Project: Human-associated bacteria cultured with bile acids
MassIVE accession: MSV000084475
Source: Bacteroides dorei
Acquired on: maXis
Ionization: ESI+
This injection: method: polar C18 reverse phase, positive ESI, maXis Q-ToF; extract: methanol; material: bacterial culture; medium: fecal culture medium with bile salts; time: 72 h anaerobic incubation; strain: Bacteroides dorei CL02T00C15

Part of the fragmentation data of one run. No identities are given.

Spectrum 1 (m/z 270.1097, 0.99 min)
strong (>30%): 152.057
medium (5-30%): 135.031 136.063 153.041 153.061 206.093 224.103 252.099 270.108
weak (<5%): 84.046 84.080 99.043 110.037 117.056 121.066 141.068 165.058 178.095 182.079 196.109 207.096 225.106

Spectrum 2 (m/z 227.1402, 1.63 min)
strong (>30%): 152.119 180.112
medium (5-30%): 84.961 132.052 133.030 153.114 168.926 181.115 198.123
weak (<5%): 86.094 87.028 97.027 98.942 100.112 103.054 110.098 125.112 126.010 130.089 137.061 185.994 189.019

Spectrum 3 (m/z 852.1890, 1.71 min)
strong (>30%): 229.154 231.171
medium (5-30%): 86.097 230.162 622.029 798.674
weak (<5%): 118.092 132.066 157.103 257.141 265.015 418.160 419.122 453.216 564.046 606.080 623.029 654.172 674.605 745.876 787.279 848.891

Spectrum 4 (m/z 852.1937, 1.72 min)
strong (>30%): 229.155 231.172
medium (5-30%): 86.097 183.150 230.160 622.024
weak (<5%): 104.108 223.026 228.149 228.980 276.127 372.241 386.004 387.132 438.970 444.371 553.888 580.250 644.013 644.070 669.652 704.253

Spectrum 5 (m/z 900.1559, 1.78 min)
strong (>30%): 116.072 279.134 280.140
medium (5-30%): 114.055 117.075 120.078 132.064 136.078 262.108 263.111 281.138
weak (<5%): 154.826 281.018 283.117 370.035 508.546 642.802 676.072 684.162 709.923 758.227 780.422

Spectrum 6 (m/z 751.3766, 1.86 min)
strong (>30%): 301.186 751.373
medium (5-30%): 147.116 214.057 226.157 244.166 265.162 283.111 284.181 302.178 341.997 353.163 380.167 451.192 451.710 454.720 469.275 488.070 504.725 537.126 679.306 691.933

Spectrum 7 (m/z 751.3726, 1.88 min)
strong (>30%): 244.167 301.184 526.297 751.374
medium (5-30%): 142.111 142.940 226.132 279.137 290.055 302.196 330.169 372.221 374.173 394.954 448.916 451.193 454.202 461.673 485.154 563.213 664.044 673.486

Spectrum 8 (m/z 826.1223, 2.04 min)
strong (>30%): 188.071 622.030
medium (5-30%): 189.078 205.098 210.053 623.032
weak (<5%): 146.060 177.140 206.092 294.071 302.042 464.055 514.965 526.159 540.002 551.798 591.526 625.041 642.226 690.924 722.097 802.282

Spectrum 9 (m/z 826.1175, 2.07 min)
strong (>30%): 188.071 622.029
medium (5-30%): 205.096 623.036
weak (<5%): 102.055 144.081 146.061 159.093 189.077 190.081 206.100 289.949 395.978 540.006 564.934 578.623 624.035 697.426

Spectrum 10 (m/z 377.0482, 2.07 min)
strong (>30%): 142.033 168.049 184.042 196.047 212.041 214.052
medium (5-30%): 82.065 86.107 99.016 108.043 110.059 120.088 132.104 166.031 184.007 186.056 216.049 218.085 246.022 255.098 277.070 289.072

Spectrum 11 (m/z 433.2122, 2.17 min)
strong (>30%): 159.092 188.072 205.096
medium (5-30%): 84.083 104.052 110.072 122.060 127.039 132.078 136.932 157.093 172.079 199.094 218.125 219.081 228.132 229.052 245.045 252.075 269.132 314.066 316.056

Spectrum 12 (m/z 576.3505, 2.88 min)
strong (>30%): 116.072 185.165 187.110 213.162 229.155
medium (5-30%): 127.087 143.120 188.119 215.100 230.161 251.157 270.049 284.157 345.684 392.133 416.176 417.177 449.205 461.291 470.273 476.250 571.272

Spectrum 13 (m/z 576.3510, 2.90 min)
strong (>30%): 116.071 185.166 187.109 229.156
medium (5-30%): 86.098 102.056 110.073 117.075 120.083 169.097 183.149 186.168 211.145 213.163 215.104 251.149 411.215 448.238 458.191 466.244 494.231 571.276

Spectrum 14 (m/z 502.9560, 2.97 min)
strong (>30%): 86.098 169.137 229.154 230.115
medium (5-30%): 84.044 101.072 113.074 128.985 129.100 170.043 182.035 195.080 197.125 198.132 212.103 213.081 231.124 240.103 254.149 321.134 348.937 424.116

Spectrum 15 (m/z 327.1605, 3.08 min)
strong (>30%): 137.060
medium (5-30%): 86.097 88.078 131.053 133.064 139.089 142.936 163.082 164.078 171.082 175.072 176.941 179.106 181.098 194.115 195.120 204.015 208.068 217.038 231.002 231.104 234.180

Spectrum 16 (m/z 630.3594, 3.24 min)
strong (>30%): 229.155
medium (5-30%): 110.077 139.086 141.013 166.084 187.112 225.094 229.127 306.177 316.820 317.116 343.174 373.119 442.153 448.455 483.504 493.852 557.715 568.811 573.240 585.258 627.297

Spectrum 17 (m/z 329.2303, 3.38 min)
strong (>30%): 329.228
medium (5-30%): 84.961 102.970 110.060 113.073 172.955 181.037 182.039 192.902 200.128 210.010 215.060 222.002 222.818 226.889 245.073 250.920 260.866 287.130 288.848 302.998 322.156

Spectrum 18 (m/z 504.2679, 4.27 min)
strong (>30%): 504.266
medium (5-30%): 127.990 195.128 195.216 301.028 310.921 313.267 325.126 340.995 341.944 348.900 349.096 352.084 374.455 408.487 429.796 446.800 468.271 476.260 479.248 486.262 502.328

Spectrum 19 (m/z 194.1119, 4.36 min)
strong (>30%): 135.045
medium (5-30%): 76.930 84.940 107.049 109.030 111.938 133.060 134.940 136.050 140.955 142.968 148.076 150.067 150.942 154.938 161.098 177.921 188.921 190.962
weak (<5%): 98.986 108.047 189.955

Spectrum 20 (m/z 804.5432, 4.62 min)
strong (>30%): 804.549
medium (5-30%): 111.089 119.084 236.888 250.170 313.154 362.152 373.166 479.088 481.284 500.934 509.924 560.916 586.708 588.877 604.891 609.267 622.028 687.353 690.283 729.232 744.963

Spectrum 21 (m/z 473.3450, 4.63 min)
strong (>30%): 473.346
medium (5-30%): 86.063 132.015 135.121 140.952 141.070 144.990 145.964 179.979 218.950 273.024 280.049 286.109 289.051 291.882 318.111 369.977 393.099 423.138 425.835 451.838 457.260

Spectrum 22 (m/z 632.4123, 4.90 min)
strong (>30%): 355.263 465.253
medium (5-30%): 337.252 356.268 373.273 447.243 466.256 483.263
weak (<5%): 159.118 213.165 227.142 245.155 247.165 319.237 338.255 357.271 374.279 419.266 429.229 431.277 448.242 484.267

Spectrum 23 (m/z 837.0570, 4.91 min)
strong (>30%): 431.277
medium (5-30%): 355.264 373.274 432.280 449.287
weak (<5%): 356.266 374.277 391.284 426.321 427.326 433.285 450.289 632.411

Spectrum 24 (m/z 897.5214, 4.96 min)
strong (>30%): 489.236
medium (5-30%): 80.948 355.261 431.275 432.282 447.237 453.260 490.247 491.228 506.280 651.383 855.527 861.541
weak (<5%): 119.084 431.229 449.291 454.264 490.209 781.091 854.958 856.521 857.521

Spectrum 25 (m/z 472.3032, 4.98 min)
strong (>30%): 355.265 431.279 447.243 472.300
medium (5-30%): 84.961 187.032 213.174 222.960 261.190 264.125 275.206 279.000 288.751 314.079 337.246 356.266 422.069 432.294 433.285 448.258 449.289 465.248

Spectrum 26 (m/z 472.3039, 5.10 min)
strong (>30%): 472.302
medium (5-30%): 284.278 397.265 454.284 455.292
weak (<5%): 99.987 160.031 167.193 171.939 203.003 286.121 286.267 291.969 295.042 301.093 312.030 313.050 373.417 381.865 398.268 414.299 437.123

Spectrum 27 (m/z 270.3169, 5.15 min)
strong (>30%): 186.221
medium (5-30%): 83.088 95.093 102.129 106.084 132.974 135.046 136.039 136.929 152.897 169.036 170.877 176.949 184.992 191.071 192.891 224.972 230.987 234.886 235.078 245.065 263.099

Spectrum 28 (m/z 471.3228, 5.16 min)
strong (>30%): 471.316
medium (5-30%): 116.960 136.075 143.998 144.961 162.044 222.892 244.215 246.986 273.204 275.160 285.237 301.078 303.903 306.815 311.895 330.070 338.783 370.033 401.001 412.305 430.279

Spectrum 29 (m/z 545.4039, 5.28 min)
strong (>30%): 545.406
medium (5-30%): 115.960 132.971 194.912 209.052 275.893 281.911 283.072 297.938 313.762 318.803 327.981 336.857 338.903 361.822 388.938 413.743 434.273 442.957 445.006 447.210 543.232

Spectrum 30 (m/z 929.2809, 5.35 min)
strong (>30%): 308.256
medium (5-30%): 86.100 136.076 187.059 190.908 278.869 337.068 402.058 413.227 482.564 488.952 489.013 494.159 494.204 494.270 555.304 618.780 644.018 696.964 796.910 847.539 926.250
